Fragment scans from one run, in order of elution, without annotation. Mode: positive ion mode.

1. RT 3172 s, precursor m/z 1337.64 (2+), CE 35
1070.4669 [2]
1276.7734 [2]
1287.5198 [2]
1315.8113 [4]
1377.0654 [4]
1378.5359 [2]
1731.3005 [3]
1824.4285 [4]
1859.6692 [51]
1880.1793 [3]
1913.1234 [2]
1926.6145 [2]
1931.7687 [3]
1945.6952 [2]
1947.3660 [4]
1960.2450 [8]
1964.9635 [3]
1968.9963 [13]
1971.0934 [4]
1971.9767 [4]
1974.6189 [100]
1976.9319 [7]
1982.4988 [8]
1983.7196 [4]
1986.6575 [10]
1991.7306 [2]
1996.4369 [2]
1998.4373 [3]

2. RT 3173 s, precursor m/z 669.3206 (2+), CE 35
312.9343 [13]
397.5609 [14]
426.2659 [30]
427.2431 [100]
428.2349 [61]
438.5608 [8]
489.3267 [12]
512.4996 [6]
541.6928 [14]
567.7954 [15]
588.3824 [9]
590.3214 [18]
591.6375 [13]
604.0339 [10]
605.4224 [6]
612.1998 [9]
632.4070 [8]
640.1329 [7]
651.3172 [10]
652.3964 [32]
711.5514 [37]
745.7551 [8]
753.1374 [10]
790.4865 [8]
800.9058 [21]
821.5790 [14]
856.7424 [6]
941.0742 [11]

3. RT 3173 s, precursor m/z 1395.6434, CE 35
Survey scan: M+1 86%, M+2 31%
805.9505 [24]
1035.6407 [34]
1293.1510 [69]
1373.4033 [100]

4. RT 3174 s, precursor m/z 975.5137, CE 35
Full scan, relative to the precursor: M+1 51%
320.7737 [14]
365.1461 [13]
438.1674 [5]
457.3901 [80]
474.1132 [10]
501.3878 [13]
565.0917 [5]
579.2632 [19]
589.4865 [14]
597.2554 [37]
597.8613 [6]
615.1699 [100]
632.9303 [71]
637.4490 [16]
662.6221 [6]
716.3812 [11]
795.0986 [28]
813.0458 [47]
826.4186 [10]
843.5180 [23]
844.4518 [9]
856.5128 [6]
863.9150 [42]
931.3812 [6]
937.9597 [15]
943.9451 [27]
947.8415 [8]
956.2908 [5]

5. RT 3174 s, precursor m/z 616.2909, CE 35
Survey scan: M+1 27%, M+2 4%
184.0514 [2]
500.4695 [3]
518.4196 [100]
534.2977 [2]
536.2527 [24]
536.9009 [1]
576.4775 [1]
598.2576 [27]

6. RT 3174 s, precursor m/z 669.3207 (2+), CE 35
342.3282 [14]
426.3005 [27]
427.1414 [100]
428.3229 [72]
477.7869 [17]
487.9573 [12]
489.3264 [8]
505.0406 [9]
538.4156 [10]
541.3939 [15]
555.9094 [16]
567.8135 [24]
590.3048 [17]
601.6939 [11]
635.6190 [8]
647.2972 [8]
651.1926 [46]
652.3424 [68]
653.0531 [13]
656.4783 [10]
743.9047 [14]
769.7679 [10]
829.2311 [9]
847.7239 [13]
852.7300 [12]
884.5452 [18]
960.3117 [16]
1033.4309 [13]

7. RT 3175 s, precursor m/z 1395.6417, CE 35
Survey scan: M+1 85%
978.7913 [100]

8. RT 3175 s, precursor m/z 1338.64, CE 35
507.0366 [19]
651.3615 [35]
713.6348 [32]
799.6138 [27]
817.8413 [18]
838.2924 [47]
840.6512 [35]
887.6727 [28]
950.5291 [16]
978.3959 [56]
981.9731 [52]
1075.0991 [35]
1090.7271 [8]
1095.4873 [21]
1235.9171 [85]
1276.5879 [100]
1299.5278 [23]
1302.1721 [43]
1312.4537 [67]
1313.7007 [23]
1315.2590 [16]
1317.8174 [81]

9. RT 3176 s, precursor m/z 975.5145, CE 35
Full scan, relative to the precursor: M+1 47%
311.0732 [9]
409.4343 [8]
439.3403 [17]
457.4836 [8]
549.4112 [8]
597.2484 [22]
615.2870 [72]
633.2242 [14]
650.4849 [13]
744.3743 [31]
774.8520 [8]
789.2105 [9]
794.0615 [8]
801.5749 [20]
812.6890 [14]
813.3250 [7]
825.1857 [22]
844.4929 [9]
849.1738 [20]
853.1746 [52]
882.6309 [14]
890.7332 [5]
915.4576 [26]
929.0954 [22]
935.5004 [9]
950.4678 [100]
953.4851 [10]
963.5581 [24]

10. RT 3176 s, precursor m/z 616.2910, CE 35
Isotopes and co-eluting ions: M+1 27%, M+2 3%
400.2117 [1]
465.1144 [1]
516.3697 [2]
518.3591 [100]
534.4247 [3]
536.3382 [31]
598.3636 [19]

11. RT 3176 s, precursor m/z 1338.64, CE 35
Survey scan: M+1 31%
371.1996 [36]
729.7993 [57]
979.6351 [100]
988.5319 [73]
1047.9576 [12]
1159.0082 [95]
1170.1862 [63]

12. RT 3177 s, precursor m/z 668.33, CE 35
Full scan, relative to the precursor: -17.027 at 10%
217.0541 [1]
244.9993 [4]
340.2255 [2]
426.2911 [100]
459.0934 [1]
487.1440 [15]
539.3007 [8]
583.0734 [2]
589.5092 [1]
650.2115 [22]
658.7900 [1]

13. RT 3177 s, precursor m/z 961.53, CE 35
252.3044 [6]
415.3093 [19]
473.1768 [45]
547.3621 [20]
584.2427 [38]
601.4789 [8]
617.3334 [7]
642.4176 [9]
707.7179 [23]
735.6033 [26]
779.7169 [9]
796.9387 [31]
825.4814 [21]
843.3566 [100]
902.3818 [17]
907.5120 [36]
921.4872 [15]
925.3167 [27]
932.7443 [51]
933.8804 [8]
935.2989 [8]
942.7997 [65]
943.4911 [18]

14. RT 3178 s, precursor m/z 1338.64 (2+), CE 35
1117.8657 [3]
1708.4464 [15]
1736.4528 [3]
1751.7307 [3]
1836.0096 [3]
1850.8860 [5]
1870.9945 [12]
1879.2457 [3]
1890.4045 [3]
1901.2118 [8]
1933.9948 [2]
1943.5011 [10]
1948.6522 [3]
1951.7142 [100]
1954.6643 [3]
1958.5891 [52]
1959.2087 [54]
1961.3446 [14]
1961.9613 [28]
1963.7302 [3]
1966.5950 [3]
1969.4125 [11]
1970.5192 [7]
1976.9340 [43]
1982.0443 [12]
1989.9186 [5]
1994.5878 [3]
1999.5841 [24]

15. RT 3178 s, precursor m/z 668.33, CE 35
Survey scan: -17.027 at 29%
217.1767 [1]
244.8850 [2]
263.2028 [2]
292.2788 [3]
340.0410 [1]
358.0494 [1]
426.2805 [100]
487.1400 [12]
539.3799 [3]
574.2375 [1]
630.0760 [2]
632.5135 [2]
645.1711 [2]
650.3521 [29]

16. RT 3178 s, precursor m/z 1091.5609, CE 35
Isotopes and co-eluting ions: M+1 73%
382.1010 [6]
438.1278 [9]
671.9944 [15]
827.6678 [39]
863.1823 [6]
880.8711 [100]
889.3986 [20]
915.8864 [10]
952.9812 [7]
968.9940 [46]
991.6721 [26]
1025.4702 [34]
1049.6370 [45]
1056.5122 [6]
1062.6777 [37]
1063.5367 [9]
1073.5154 [24]
1075.7858 [22]

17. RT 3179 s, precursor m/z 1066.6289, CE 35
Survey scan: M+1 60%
324.2059 [10]
421.2386 [5]
452.2787 [17]
506.2607 [7]
521.4524 [5]
534.4155 [17]
539.3518 [13]
565.5293 [14]
619.5381 [12]
645.4893 [5]
647.4769 [27]
652.4260 [6]
662.5137 [18]
716.3801 [7]
725.5288 [8]
743.4315 [100]
747.6072 [6]
757.5580 [7]
758.4567 [6]
775.5596 [57]
834.5388 [6]
844.5031 [16]
845.4767 [6]
856.5070 [23]
862.6461 [28]
953.5956 [11]
1048.5735 [38]
1049.6326 [13]

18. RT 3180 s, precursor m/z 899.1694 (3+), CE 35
526.9445 [11]
643.4448 [13]
681.5792 [11]
799.4948 [14]
822.3242 [14]
850.9551 [13]
855.4644 [49]
856.3212 [7]
914.6339 [9]
948.8115 [9]
995.7416 [16]
1027.2012 [54]
1052.6583 [19]
1177.5413 [34]
1178.2727 [13]
1334.4105 [13]
1530.6715 [8]
1751.1638 [8]
1907.2682 [28]
1910.4423 [48]
1927.7443 [7]
1931.3517 [30]
1982.2390 [10]
1984.3322 [8]
1986.6656 [24]
1987.5575 [16]
1995.5265 [100]
1998.5831 [63]

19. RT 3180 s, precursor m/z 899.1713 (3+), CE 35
498.3521 [11]
643.4365 [17]
681.4581 [9]
765.7514 [18]
799.5164 [30]
800.7770 [9]
818.0786 [8]
822.5262 [41]
851.0026 [14]
855.5505 [41]
914.2786 [8]
948.9024 [27]
995.7105 [21]
1013.5435 [9]
1027.3318 [98]
1052.6953 [29]
1053.7917 [12]
1055.6261 [11]
1177.8223 [100]
1282.8735 [7]
1334.5245 [10]
1896.5219 [8]
1907.7894 [32]
1938.6410 [24]
1953.2128 [20]
1959.8728 [44]
1992.4625 [14]
1996.4490 [27]

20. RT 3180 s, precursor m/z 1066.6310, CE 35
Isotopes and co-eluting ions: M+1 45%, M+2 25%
324.1259 [4]
452.3736 [11]
506.4261 [12]
521.3118 [5]
533.6721 [4]
534.5473 [13]
539.2910 [8]
565.3650 [7]
617.2005 [4]
619.6100 [4]
645.4863 [4]
647.4989 [29]
662.3353 [12]
725.6301 [5]
731.4425 [5]
743.4478 [100]
747.6549 [10]
749.3766 [6]
757.9507 [4]
758.6352 [7]
775.5146 [50]
844.4314 [13]
856.5258 [20]
862.4879 [21]
880.5466 [4]
953.4451 [7]
1048.5188 [25]
1049.5701 [13]

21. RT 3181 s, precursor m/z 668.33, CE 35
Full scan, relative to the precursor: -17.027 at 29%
217.2669 [2]
244.9293 [11]
308.8169 [1]
340.1259 [3]
376.2046 [3]
426.3292 [100]
456.2095 [3]
459.2543 [1]
486.9263 [8]
490.5207 [2]
539.5154 [11]
594.0423 [1]
602.5236 [5]
632.1816 [2]
646.5762 [8]
650.2374 [48]
654.3781 [1]

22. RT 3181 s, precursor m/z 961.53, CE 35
253.0286 [31]
366.4226 [8]
399.3171 [4]
534.5103 [7]
564.3120 [9]
616.6926 [13]
633.9357 [6]
746.0662 [15]
765.5508 [23]
777.6147 [12]
789.3931 [33]
843.2490 [9]
845.5630 [28]
924.9806 [4]
931.0390 [100]
940.2972 [21]
943.6996 [10]
951.7119 [13]

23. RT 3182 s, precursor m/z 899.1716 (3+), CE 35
498.3893 [11]
643.4193 [12]
681.6172 [7]
765.9194 [12]
799.5801 [7]
822.4376 [27]
850.9313 [16]
855.4289 [19]
914.6057 [8]
949.1823 [6]
995.6560 [15]
1027.1614 [37]
1052.6383 [29]
1177.6284 [41]
1178.3308 [6]
1334.5834 [13]
1941.2063 [8]
1953.0175 [10]
1956.1344 [100]
1959.0924 [29]
1970.9406 [20]
1972.2108 [5]
1979.3973 [9]
1981.0731 [5]
1988.0306 [18]
1993.0873 [36]
1995.5265 [5]
1999.7206 [6]

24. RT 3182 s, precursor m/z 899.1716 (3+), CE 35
526.9083 [12]
643.5045 [17]
766.0137 [37]
799.6314 [18]
822.3260 [43]
822.9830 [22]
851.0469 [15]
855.5386 [41]
949.1546 [29]
995.7475 [30]
996.7210 [12]
1027.3566 [83]
1052.7726 [35]
1053.7473 [13]
1077.5172 [16]
1177.8715 [100]
1334.6038 [18]
1942.7844 [14]
1948.8212 [16]
1952.6400 [14]
1958.0511 [36]
1959.0612 [29]
1961.9728 [16]
1977.4923 [78]
1981.1705 [14]
1985.9442 [12]
1993.4877 [18]
1995.6322 [42]

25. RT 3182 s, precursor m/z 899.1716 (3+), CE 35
799.4763 [8]
822.4805 [7]
855.4364 [14]
949.1379 [8]
1027.0684 [14]
1052.6311 [10]
1177.5436 [10]
1844.8380 [8]
1879.8583 [8]
1887.9913 [16]
1891.6686 [59]
1918.2318 [7]
1920.6677 [7]
1923.8544 [8]
1941.1965 [8]
1961.8875 [19]
1969.4196 [11]
1975.6625 [8]
1986.6360 [8]
1989.1722 [9]
1991.3060 [6]
1992.0994 [11]
1994.2196 [10]
1995.6071 [79]
1996.7230 [27]
1997.8881 [100]
1998.6565 [9]
1999.7775 [66]

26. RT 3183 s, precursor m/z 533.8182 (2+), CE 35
187.9399 [7]
205.0638 [15]
211.0498 [7]
242.0335 [3]
273.4193 [3]
292.1946 [44]
312.1271 [3]
324.2415 [25]
402.4508 [3]
420.2719 [16]
421.3110 [7]
495.8647 [3]
506.3793 [15]
510.7888 [3]
515.3772 [23]
516.2979 [17]
524.8369 [90]
525.5156 [7]
647.5288 [26]
662.7062 [2]
725.5379 [5]
743.4383 [70]
744.1601 [5]
753.7988 [3]
775.4792 [100]
776.2564 [3]
844.5119 [7]
862.4590 [43]

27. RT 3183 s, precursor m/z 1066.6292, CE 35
437.1600 [4]
452.2100 [9]
506.5638 [5]
534.5861 [9]
539.4094 [5]
565.5643 [7]
619.6183 [3]
647.3142 [16]
648.0808 [4]
652.5464 [6]
662.5347 [4]
716.5109 [3]
725.5742 [8]
731.5149 [6]
743.3946 [100]
747.6754 [5]
749.4712 [4]
757.6561 [4]
775.4856 [26]
844.6322 [9]
845.4808 [3]
862.5320 [23]
880.5092 [3]
953.5353 [10]
1009.3547 [4]
1030.6775 [8]
1048.5302 [22]
1049.6073 [4]

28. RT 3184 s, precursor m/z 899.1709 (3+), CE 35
498.3463 [19]
765.8732 [16]
799.6324 [23]
822.4821 [26]
850.8028 [30]
855.5075 [30]
948.9445 [34]
995.7125 [41]
1027.0061 [62]
1052.6719 [26]
1177.7982 [88]
1334.5205 [17]
1826.1749 [19]
1835.0116 [43]
1914.9716 [20]
1930.9384 [33]
1932.5930 [39]
1947.5587 [32]
1950.2216 [35]
1962.6630 [18]
1969.7166 [17]
1980.8312 [23]
1987.2908 [41]
1988.3801 [51]
1992.7717 [25]
1993.8949 [73]
1997.1610 [100]
1999.6046 [26]

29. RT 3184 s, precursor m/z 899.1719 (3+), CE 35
498.4189 [14]
643.4224 [21]
766.1613 [17]
799.5560 [28]
822.6470 [42]
850.9704 [43]
855.6550 [49]
914.5628 [13]
948.8185 [21]
949.5303 [32]
995.6416 [31]
1027.0363 [57]
1027.7534 [60]
1052.6721 [38]
1177.8647 [100]
1334.7272 [17]
1335.7145 [13]
1643.7894 [13]
1886.3357 [12]
1907.1101 [15]
1941.6271 [12]
1954.5516 [18]
1956.2452 [16]
1991.3990 [39]
1994.8815 [16]
1997.1490 [27]
1998.3048 [45]
1999.6395 [84]

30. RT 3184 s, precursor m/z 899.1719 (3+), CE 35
681.9610 [13]
766.1173 [23]
799.6432 [18]
822.6605 [31]
823.5403 [15]
851.2592 [28]
852.1472 [11]
855.8948 [38]
949.8718 [16]
995.7093 [18]
996.7495 [11]
1027.4092 [100]
1052.6525 [39]
1053.6387 [18]
1178.1016 [83]
1334.7306 [12]
1335.6328 [13]
1779.4054 [11]
1881.3309 [12]
1891.9745 [19]
1904.4944 [24]
1948.4049 [21]
1953.8547 [32]
1957.2410 [22]
1959.5829 [17]
1975.9747 [22]
1988.6804 [14]
1996.3317 [12]

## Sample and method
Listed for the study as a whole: food metagenome, blank sample
Acquired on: LTQ-FT (Thermo Fisher Scientific)
Sample: food: Pork hum; organism: food metagenome
Data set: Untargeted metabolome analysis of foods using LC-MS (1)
